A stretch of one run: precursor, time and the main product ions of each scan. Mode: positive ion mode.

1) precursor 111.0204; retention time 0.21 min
'70.942','999'|'87.004','83'|'88.953','379'|'106.963','57'

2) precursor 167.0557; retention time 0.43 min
'84.938','57'|'84.960','999'|'102.948','85'|'102.970','177'|'125.964','163'|'126.956','62'|'142.967','116'|'143.966','76'|'149.045','170'|'167.056','503'

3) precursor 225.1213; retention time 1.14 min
'134.904','248'|'135.906','72'|'222.145','62'|'225.122','999'

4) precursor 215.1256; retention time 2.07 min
'84.960','85'|'118.977','58'|'133.927','128'|'134.904','288'|'135.906','81'|'150.943','58'|'151.938','289'|'157.027','132'|'192.925','94'|'215.126','999'

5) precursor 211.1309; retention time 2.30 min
'88.953','60'|'128.951','426'|'146.961','296'|'147.969','67'|'153.917','62'|'154.915','92'|'187.921','127'|'188.921','999'|'206.931','286'|'211.131','551'

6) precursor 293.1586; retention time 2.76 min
'91.912','106'|'147.994','70'|'189.004','71'|'233.127','999'|'285.897','70'|'293.161','551'

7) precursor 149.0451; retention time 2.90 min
'73.047','186'|'75.026','127'|'89.940','243'|'90.903','99'|'91.058','438'|'93.037','218'|'107.950','263'|'125.961','278'|'130.967','280'|'149.045','999'

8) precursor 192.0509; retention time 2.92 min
'150.045','87'|'151.024','256'|'151.042','87'|'152.024','42'|'167.056','57'|'168.056','265'|'169.035','999'|'169.052','260'|'170.035','145'|'171.032','92'

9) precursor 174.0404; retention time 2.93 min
'122.019','95'|'131.974','100'|'133.927','115'|'149.941','74'|'150.014','125'|'150.974','176'|'151.024','270'|'151.938','208'|'168.984','348'|'169.035','999'

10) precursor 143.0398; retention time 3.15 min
'78.997','54'|'79.018','44'|'84.960','182'|'97.008','243'|'102.013','80'|'118.968','46'|'120.024','999'

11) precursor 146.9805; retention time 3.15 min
'64.928','203'|'97.008','64'|'105.954','90'|'122.019','80'|'123.023','43'|'123.965','999'|'124.015','283'|'128.951','151'|'130.029','58'|'146.981','54'

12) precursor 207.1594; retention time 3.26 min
'84.960','999'|'102.970','165'|'125.987','173'|'143.997','272'|'184.920','76'

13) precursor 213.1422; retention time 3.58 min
'129.048','140'|'131.930','572'|'131.975','125'|'145.043','256'|'149.941','999'|'172.957','71'|'173.001','138'|'195.131','141'|'197.111','80'|'213.142','610'

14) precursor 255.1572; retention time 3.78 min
'84.960','121'|'123.087','66'|'176.938','96'|'204.931','112'|'232.929','278'|'255.158','999'

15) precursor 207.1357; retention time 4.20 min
'84.960','999'|'102.970','148'|'115.964','91'|'125.986','156'|'143.997','292'

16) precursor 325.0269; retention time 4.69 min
'56.965','140'|'82.918','67'|'146.099','60'|'167.004','162'|'297.032','999'|'299.014','101'|'315.041','423'|'325.028','102'

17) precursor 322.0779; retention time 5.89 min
'281.051','119'|'283.031','119'|'299.062','999'|'300.063','128'

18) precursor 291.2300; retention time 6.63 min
'69.084','45'|'77.069','48'|'226.924','206'|'269.055','220'|'291.230','999'

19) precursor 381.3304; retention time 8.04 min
'123.835','9'|'129.048','197'|'131.027','19'|'145.043','226'|'258.260','9'|'314.046','10'|'347.288','20'|'363.318','100'|'365.297','38'|'381.330','999'

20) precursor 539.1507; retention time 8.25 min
'226.896','72'|'282.280','74'|'283.283','124'|'307.136','83'|'329.179','107'|'419.120','192'|'457.100','244'|'475.108','999'|'476.113','72'|'493.119','103'

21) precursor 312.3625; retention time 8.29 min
'60.081','50'|'162.990','31'|'192.911','62'|'220.907','47'|'248.902','150'|'312.362','999'

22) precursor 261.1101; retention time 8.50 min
'55.796','147'|'59.739','130'|'71.875','130'|'83.989','131'|'91.504','129'|'94.283','138'|'94.605','153'|'122.525','151'|'183.348','182'|'261.109','999'

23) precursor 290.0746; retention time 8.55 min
'50.050','49'|'51.992','53'|'90.977','63'|'163.018','72'|'169.926','58'|'265.043','309'|'267.059','999'|'290.073','59'

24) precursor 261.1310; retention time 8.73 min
'53.257','28'|'53.880','30'|'61.288','31'|'82.191','45'|'176.810','33'|'182.548','32'|'261.132','999'

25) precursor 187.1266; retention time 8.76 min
'64.928','87'|'83.086','126'|'88.022','572'|'105.954','66'|'121.966','259'|'122.964','327'|'123.965','999'|'146.980','92'|'163.988','443'|'187.124','544'

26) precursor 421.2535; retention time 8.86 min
'169.030','44'|'335.166','166'|'337.181','102'|'339.198','215'|'348.375','42'|'355.193','160'|'357.209','999'|'358.213','51'|'375.220','226'|'418.258','41'

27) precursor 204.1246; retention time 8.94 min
'72.937','65'|'113.964','999'|'131.974','390'|'154.990','106'

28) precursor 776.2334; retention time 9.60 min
'73.047','568'|'91.058','999'|'167.056','312'|'223.064','254'|'225.043','265'|'285.010','548'|'299.061','815'|'355.070','744'|'359.029','473'|'371.101','225'

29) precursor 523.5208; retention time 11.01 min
'239.129','69'|'239.246','66'|'260.800','74'|'267.280','127'|'268.262','761'|'281.295','270'|'282.279','999'|'285.290','289'|'299.304','240'|'518.568','67'

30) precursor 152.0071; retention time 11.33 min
'78.999','59'|'88.004','999'|'89.002','179'|'97.010','540'|'100.014','87'|'110.071','94'|'111.020','205'|'115.964','173'|'133.975','53'|'138.980','70'

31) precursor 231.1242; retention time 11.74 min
'107.061','72'|'148.087','437'|'149.072','75'|'149.083','183'|'150.067','75'|'188.119','73'|'189.114','445'|'190.097','131'|'190.111','75'|'231.122','999'

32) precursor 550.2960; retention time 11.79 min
'67.990','42'|'90.977','999'|'129.843','46'|'158.964','404'|'211.232','54'|'223.112','46'|'226.952','286'|'544.839','47'

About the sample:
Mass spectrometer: Q Exactive
Method: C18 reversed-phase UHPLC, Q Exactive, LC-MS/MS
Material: Sigma chemical standard mixture
Run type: standard
Data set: ONR - Primary - Standards
Tags: metabolomics, ONR, SEED, Standards
